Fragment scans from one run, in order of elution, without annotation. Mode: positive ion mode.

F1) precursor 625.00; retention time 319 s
top [over 60%]: 331.209	340.227. high [25 to 60%]: 341.232	563.377. mid [5 to 25%]: 112.112	114.092	123.081	211.112	263.126	294.185	299.164	307.151	311.199	312.198	321.163	329.192	330.171	332.212	335.133	418.307	472.256	564.380.

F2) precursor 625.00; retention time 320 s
top [over 60%]: 331.209. high [25 to 60%]: 294.186	340.227	472.256	563.377. mid [5 to 25%]: 112.112	114.092	211.112	226.159	263.126	299.164	307.152	311.200	312.197	321.152	329.192	332.213	341.233	354.207	451.277	472.758	564.381.

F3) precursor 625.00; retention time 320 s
top [over 60%]: 331.209. high [25 to 60%]: 294.185	299.164	354.207	472.256	563.377. mid [5 to 25%]: 112.112	114.091	211.112	226.159	263.127	307.152	312.197	321.148	329.191	332.212	338.211	340.228	418.329	451.277	472.759	564.381.

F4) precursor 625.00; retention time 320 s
top [over 60%]: 331.209	472.256. high [25 to 60%]: 114.092	263.126	294.186	299.164	312.196	338.212	354.207	472.758	563.378. mid [5 to 25%]: 105.071	112.112	211.112	226.158	296.200	307.153	321.147	329.191	332.213	451.278	564.383.

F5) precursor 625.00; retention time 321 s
top [over 60%]: 294.185	296.201	331.209	354.207	472.256. high [25 to 60%]: 112.112	114.092	263.127	299.164	312.196	321.153	338.211	472.758	563.377	564.384. mid [5 to 25%]: 91.054	105.070	211.111	226.159	251.126	329.192	355.210.

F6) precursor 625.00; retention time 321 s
top [over 60%]: 296.201	354.206. high [25 to 60%]: 294.185	331.209	338.211	472.256	563.377. mid [5 to 25%]: 105.070	112.112	114.092	123.081	211.112	251.126	263.127	293.142	297.203	299.164	329.192	339.217	355.210	472.758	564.386.

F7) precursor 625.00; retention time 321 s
top [over 60%]: 296.201	354.206. high [25 to 60%]: 331.209	338.212. mid [5 to 25%]: 91.055	112.112	114.092	123.080	211.112	263.126	293.141	294.186	297.203	299.165	308.164	321.162	339.215	355.210	472.257	505.261	563.377	564.383.

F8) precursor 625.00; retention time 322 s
top [over 60%]: 354.206. high [25 to 60%]: 296.201	338.212. mid [5 to 25%]: 91.055	112.112	114.092	123.081	211.112	238.159	263.126	293.140	294.185	297.202	308.164	329.192	331.209	339.214	355.210	365.194	387.206	563.377	564.382.

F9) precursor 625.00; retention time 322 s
top [over 60%]: 354.206. high [25 to 60%]: 296.201. mid [5 to 25%]: 112.113	114.092	123.081	238.160	254.212	263.126	297.201	307.152	308.164	321.166	331.208	338.211	355.210	387.205	563.377	564.381. low [up to 5%]: 91.054	226.159	339.215	365.193.

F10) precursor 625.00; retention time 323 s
top [over 60%]: 354.206. mid [5 to 25%]: 91.055	112.112	114.091	123.080	125.023	211.111	226.159	238.159	254.211	263.126	296.201	307.151	308.165	321.166	331.208	338.211	355.209	365.193	387.206	563.377	576.410.

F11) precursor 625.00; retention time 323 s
top [over 60%]: 354.206. high [25 to 60%]: 254.211. mid [5 to 25%]: 91.054	112.112	114.091	123.081	125.023	153.091	198.113	211.111	226.159	236.060	263.126	296.200	307.153	308.163	321.167	338.212	355.210	365.192	387.206	563.376.

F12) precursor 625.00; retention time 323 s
top [over 60%]: 254.211	354.206. high [25 to 60%]: 112.112	114.092	123.081	125.023	198.113	308.164	321.167	387.202. mid [5 to 25%]: 91.054	153.091	226.158	236.060	263.126	305.137	307.151	337.162	349.164	355.210	365.194	379.208.

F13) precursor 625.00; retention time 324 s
top [over 60%]: 112.112	114.092	254.211	308.164. high [25 to 60%]: 91.055	123.081	125.023	153.091	198.113	236.060	263.126	307.152	309.165	321.167	326.175	337.160	349.163	354.206	365.193	387.203	451.276	574.336.

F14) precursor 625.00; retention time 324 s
top [over 60%]: 112.112	114.091	254.212	308.164	451.276	574.336. high [25 to 60%]: 91.054	119.086	123.080	125.023	198.112	211.111	236.059	263.126	279.171	307.151	309.167	321.167	326.176	349.163	365.193	379.209.

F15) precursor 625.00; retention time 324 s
top [over 60%]: 308.164	451.276	574.337. high [25 to 60%]: 91.055	112.112	114.092	123.080	125.023	198.112	211.112	279.173	307.151	309.167	326.175	379.207	396.289	575.341. mid [5 to 25%]: 236.059	263.126	337.162	365.193	494.268.

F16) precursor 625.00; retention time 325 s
top [over 60%]: 308.164	451.276	574.336. high [25 to 60%]: 91.055	112.112	114.091	211.110	279.174	307.151	309.166	365.192	396.289	494.268	575.338. mid [5 to 25%]: 119.085	123.080	125.023	149.023	198.112	321.169	379.209	428.278.

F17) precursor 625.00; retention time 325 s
top [over 60%]: 112.112	114.092	279.173	396.289	494.269	574.337. high [25 to 60%]: 91.055	123.081	149.024	198.112	211.112	307.153	308.164	365.193	428.278	451.277	494.771	575.340. mid [5 to 25%]: 119.086	236.061	238.160	309.167.

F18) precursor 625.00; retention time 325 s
top [over 60%]: 494.270. high [25 to 60%]: 112.112	114.092	211.112	279.174	307.152	308.163	396.290	428.279	494.771	574.337. mid [5 to 25%]: 91.054	123.081	149.024	238.159	321.167	363.180	365.193	393.187	397.295	451.276	495.271.

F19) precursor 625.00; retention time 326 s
top [over 60%]: 494.269. high [25 to 60%]: 112.112	114.092	396.289	428.279	494.771. mid [5 to 25%]: 91.054	119.086	123.081	149.023	211.112	238.158	275.126	279.172	307.152	308.163	321.168	363.178	365.191	379.174	393.187	495.270.

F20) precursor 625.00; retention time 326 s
top [over 60%]: 494.269. high [25 to 60%]: 112.112	114.092	365.193	494.771. mid [5 to 25%]: 91.054	115.055	123.080	149.024	211.112	238.159	279.172	307.152	321.165	325.197	363.179	369.167	379.174	396.289	428.279	453.244	495.268.

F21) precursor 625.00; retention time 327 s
top [over 60%]: 114.092	369.168	494.270. high [25 to 60%]: 112.113	123.081	149.023	211.111	223.136	238.159	275.126	296.201	307.151	325.198	337.142	363.177	365.193	393.188	396.288	421.200	428.279	453.245	494.770.

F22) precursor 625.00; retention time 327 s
top [over 60%]: 114.092	337.143	369.167. high [25 to 60%]: 91.054	112.112	123.081	128.063	189.091	211.112	223.137	238.158	240.176	275.127	296.200	307.152	335.147	363.178	365.195	393.187	396.288	453.245	494.268.

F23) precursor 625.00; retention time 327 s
top [over 60%]: 337.143	369.167. high [25 to 60%]: 91.055	112.112	114.091	123.080	189.090	211.112	238.160	275.126	307.152	335.148	365.193	393.190	396.289	453.243. mid [5 to 25%]: 115.054	119.086	128.062	240.175	296.202	423.200.

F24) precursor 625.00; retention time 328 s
top [over 60%]: 337.142	369.167. high [25 to 60%]: 112.112	114.091	189.090	211.111	395.197. mid [5 to 25%]: 123.081	128.063	238.159	240.175	265.157	267.174	275.127	285.185	307.152	335.147	365.191	370.170	396.290	421.200	453.244.

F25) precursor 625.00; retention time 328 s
top [over 60%]: 337.142	369.167. high [25 to 60%]: 112.113	114.092	189.091	211.112. mid [5 to 25%]: 91.055	123.080	128.063	238.159	265.156	275.126	285.184	307.152	335.149	338.147	370.170	395.196	421.199	423.201	564.362	577.393.

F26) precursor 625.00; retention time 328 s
top [over 60%]: 296.201	337.142	369.168. high [25 to 60%]: 112.112	114.092	189.090	211.112	307.152	564.362. mid [5 to 25%]: 91.054	123.080	128.063	238.159	265.158	275.126	297.203	335.149	338.146	375.235	395.198	421.202	451.277.

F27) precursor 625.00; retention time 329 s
top [over 60%]: 296.201. mid [5 to 25%]: 114.091	297.204	337.142	369.167	564.361. low [up to 5%]: 112.112	123.081	169.090	189.091	193.088	194.097	210.147	211.109	238.159	281.177	294.186	298.206	307.151	421.204	451.276	549.288.

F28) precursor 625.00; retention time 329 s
top [over 60%]: 296.201. mid [5 to 25%]: 194.097	281.177	297.205. low [up to 5%]: 112.112	114.092	190.065	191.072	192.080	193.088	210.092	211.103	212.107	224.108	225.115	282.181	294.185	298.206	312.196	337.143	451.277	564.361.

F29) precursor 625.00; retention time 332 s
top [over 60%]: 296.201. mid [5 to 25%]: 114.092	297.204	516.283. low [up to 5%]: 91.055	112.112	123.081	152.108	193.088	210.092	211.109	277.142	281.178	291.203	295.154	298.207	351.176	373.185	393.189	394.274	431.226	516.785.

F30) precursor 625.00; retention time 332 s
top [over 60%]: 296.201. mid [5 to 25%]: 91.054	105.070	112.113	114.092	123.081	149.024	152.107	211.109	277.142	291.204	294.185	297.203	307.152	335.185	351.177	393.187	394.273	431.225	516.282	564.362	577.394.

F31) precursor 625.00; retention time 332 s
top [over 60%]: 296.202. high [25 to 60%]: 112.112	114.092	277.143	431.226	564.363. mid [5 to 25%]: 77.039	79.054	84.960	91.054	100.113	105.070	107.086	119.086	123.081	149.024	152.107	211.111	291.204	297.204	307.152	351.177.

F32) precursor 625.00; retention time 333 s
top [over 60%]: 296.201	564.362. high [25 to 60%]: 112.112	114.092	123.081	149.023	277.142	291.204	297.202	431.225	565.364. mid [5 to 25%]: 91.054	105.070	210.149	211.111	307.152	335.184	379.174	393.188	394.273	464.309	577.392.

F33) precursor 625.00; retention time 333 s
top [over 60%]: 296.201	564.361. high [25 to 60%]: 112.112	114.092	277.141	285.184	431.225	464.310	565.364. mid [5 to 25%]: 91.054	105.070	119.086	123.081	149.024	210.149	297.203	307.151	353.172	379.172	393.190	574.337	577.392.

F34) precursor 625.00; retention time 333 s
top [over 60%]: 285.185	296.200	564.362. high [25 to 60%]: 112.112	114.091	277.142	313.180	353.172	565.364	574.337. mid [5 to 25%]: 91.055	119.086	123.081	149.024	210.150	211.112	307.152	363.176	412.285	464.309	515.226	538.316.

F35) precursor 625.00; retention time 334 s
top [over 60%]: 285.185	564.362. high [25 to 60%]: 114.092	296.201	313.180	353.174	515.226. mid [5 to 25%]: 91.054	105.071	112.112	123.081	128.064	211.112	277.143	286.189	307.152	363.179	379.172	394.275	538.316	565.364	574.337.

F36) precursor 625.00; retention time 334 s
top [over 60%]: 285.185. high [25 to 60%]: 313.181	324.232	564.361. mid [5 to 25%]: 112.112	114.092	123.081	211.075	211.112	223.111	277.143	286.189	294.186	296.201	353.173	478.236	479.239	501.211	515.226	538.313	565.364	574.337.

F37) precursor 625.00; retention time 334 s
top [over 60%]: 285.185	324.232	478.236. high [25 to 60%]: 313.181	501.211. mid [5 to 25%]: 112.112	114.092	211.076	211.111	286.189	294.185	296.200	299.165	325.236	353.173	418.331	479.238	500.218	515.226	538.309	564.361	574.338.

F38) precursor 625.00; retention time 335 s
top [over 60%]: 324.232	478.235. high [25 to 60%]: 285.185	501.211. mid [5 to 25%]: 112.112	114.091	211.076	286.189	294.185	296.201	299.165	306.222	313.180	325.235	353.174	404.199	418.331	479.239	500.217	538.303	564.361	574.337.

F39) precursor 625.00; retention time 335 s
top [over 60%]: 324.232	478.235. high [25 to 60%]: 285.185	418.331. mid [5 to 25%]: 112.113	114.092	211.076	211.111	279.164	294.185	296.200	299.164	306.222	313.181	325.236	340.228	404.199	419.335	479.238	500.217	501.212	538.299.

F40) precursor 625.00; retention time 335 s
top [over 60%]: 324.232	478.235. high [25 to 60%]: 418.332	538.297. mid [5 to 25%]: 112.112	114.091	211.111	264.139	279.163	285.185	294.186	306.222	321.133	322.215	325.235	340.228	404.198	419.335	479.239	500.218	501.213	538.796.

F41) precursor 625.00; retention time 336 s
top [over 60%]: 324.232	478.235. high [25 to 60%]: 279.163	418.331	479.239	538.297. mid [5 to 25%]: 112.112	114.092	211.112	223.111	240.175	249.117	264.140	277.156	294.185	321.133	325.235	419.335	500.218	501.214	538.797	564.362.

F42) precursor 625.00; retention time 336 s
top [over 60%]: 279.163	324.232	478.236	538.297. high [25 to 60%]: 112.113	114.092	211.112	223.110	240.175	264.139	277.155	294.185	301.180	321.133	418.332	479.238	538.797	564.363. mid [5 to 25%]: 249.115	311.198	325.236	329.175.

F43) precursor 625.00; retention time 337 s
top [over 60%]: 279.164	538.298	564.362. high [25 to 60%]: 112.112	114.092	198.105	211.111	223.110	240.175	249.116	264.140	294.186	296.200	301.180	321.132	324.233	329.177	337.167	363.178	418.332	478.236	538.796.

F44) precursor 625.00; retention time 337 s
top [over 60%]: 114.092	223.111	240.175	279.166	296.201	301.180	564.361. high [25 to 60%]: 112.112	123.081	198.105	211.112	249.117	264.140	277.151	278.189	294.186	321.131	329.175	337.167	363.178	393.187	538.299.

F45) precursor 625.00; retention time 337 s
top [over 60%]: 114.092	296.201. high [25 to 60%]: 112.112	123.081	195.104	198.104	211.111	223.110	240.175	241.122	278.190	279.167	301.180	321.133	329.176	337.166	363.177	393.189	437.217	564.363	580.383. mid [5 to 25%]: 207.066.

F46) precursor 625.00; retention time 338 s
top [over 60%]: 296.201. high [25 to 60%]: 114.091	223.112. mid [5 to 25%]: 112.112	123.080	149.023	195.105	198.104	207.066	211.111	240.175	241.123	278.191	279.172	297.202	321.130	337.170	351.162	363.178	437.217	564.362	580.384.

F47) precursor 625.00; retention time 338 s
top [over 60%]: 296.201. mid [5 to 25%]: 112.112	114.091	123.081	149.023	195.106	198.104	207.067	209.092	211.111	223.111	240.174	241.122	254.211	278.189	279.175	297.203	321.132	337.165	351.160	379.173	564.361.

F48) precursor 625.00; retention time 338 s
top [over 60%]: 296.201. mid [5 to 25%]: 112.112	114.092	123.081	165.071	198.104	207.068	209.092	211.112	223.112	240.174	241.122	254.211	279.172	297.202	321.132	337.172	351.164	363.178	379.173	393.190	564.361.

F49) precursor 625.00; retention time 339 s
top [over 60%]: 296.201. high [25 to 60%]: 564.362. mid [5 to 25%]: 112.112	114.092	123.081	165.071	183.080	198.104	207.067	211.111	223.111	240.175	241.123	254.212	277.143	279.174	297.203	337.175	379.174	393.189	419.261	565.364.

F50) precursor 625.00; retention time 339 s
top [over 60%]: 296.201. high [25 to 60%]: 114.092	223.111	366.184	564.362. mid [5 to 25%]: 112.112	123.081	183.082	198.104	211.111	240.176	241.122	277.144	279.173	297.203	301.181	312.195	337.175	365.193	379.173	419.260	565.365.

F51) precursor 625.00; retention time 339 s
top [over 60%]: 296.201	312.195	366.183	564.361. high [25 to 60%]: 112.112	114.092	198.104	211.111	223.112	241.122	277.145	279.173	301.180	310.181	313.194	337.176	367.184	368.182	560.307	565.364. mid [5 to 25%]: 123.081	329.174.

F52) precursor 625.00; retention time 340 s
top [over 60%]: 312.196. high [25 to 60%]: 277.145	366.183	564.361. mid [5 to 25%]: 112.112	114.092	198.104	211.111	223.112	241.123	251.131	292.169	296.201	301.180	310.180	313.198	329.175	337.175	367.188	368.181	560.309	560.811.

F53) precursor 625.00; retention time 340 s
top [over 60%]: 312.196. mid [5 to 25%]: 114.092	198.104	211.111	223.112	241.123	251.131	262.159	277.145	280.171	292.170	296.201	301.180	310.180	313.199	329.175	366.183	367.186	368.181	560.308	560.810	564.361.

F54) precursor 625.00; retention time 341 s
top [over 60%]: 312.196. mid [5 to 25%]: 223.112	262.159	277.144	280.171	301.180	310.180	313.199	329.175	366.182	560.308	560.811. low [up to 5%]: 112.112	114.092	198.104	208.111	211.111	241.123	251.132	296.201	368.181	475.251.

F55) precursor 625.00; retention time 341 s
top [over 60%]: 312.196. mid [5 to 25%]: 223.112	262.159	277.143	280.171	296.200	301.180	313.199	329.175	364.168	366.178	560.308. low [up to 5%]: 114.091	198.104	208.112	211.112	226.123	241.123	310.180	312.375	475.250	560.810.

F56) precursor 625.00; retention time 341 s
top [over 60%]: 312.196. mid [5 to 25%]: 114.092	198.104	208.111	223.112	226.123	262.159	277.143	280.170	296.201	301.180	313.199	329.175	364.168. low [up to 5%]: 241.123	279.173	337.176	365.174	366.171	417.211	475.251	560.307.

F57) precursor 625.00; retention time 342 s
top [over 60%]: 312.196. mid [5 to 25%]: 114.092	198.104	208.111	223.112	226.123	241.123	262.159	277.142	279.174	280.171	296.201	301.180	313.198	329.174	337.176	364.167	366.168	564.388. low [up to 5%]: 112.112	211.111	282.185.

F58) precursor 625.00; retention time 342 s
top [over 60%]: 312.196. mid [5 to 25%]: 112.112	114.091	198.104	208.111	211.112	223.111	226.123	241.123	262.159	277.142	279.174	280.173	282.186	296.201	313.198	337.177	349.197	364.168	365.178	469.111	564.388.

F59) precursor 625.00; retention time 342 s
top [over 60%]: 312.196. high [25 to 60%]: 114.092	198.104	223.112	226.123	241.122	279.173	296.200	337.177	564.388. mid [5 to 25%]: 112.112	165.071	183.081	208.111	211.111	237.077	240.175	277.142	313.197	349.197	364.168	469.110.

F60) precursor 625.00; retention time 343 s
top [over 60%]: 198.104	223.112	241.123	312.196. high [25 to 60%]: 114.091	183.081	208.111	211.111	226.123	240.175	277.144	279.174	296.202	337.178	349.196	469.110	564.389. mid [5 to 25%]: 112.112	165.070	221.098	237.077	237.126.

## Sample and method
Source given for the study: cover crops
Preparation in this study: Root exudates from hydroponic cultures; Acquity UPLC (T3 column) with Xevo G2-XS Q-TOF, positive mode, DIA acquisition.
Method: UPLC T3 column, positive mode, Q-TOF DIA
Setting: hydroponic
Material: root exudate
Project: CoverCrop RootExudates LCMS/MS DIA
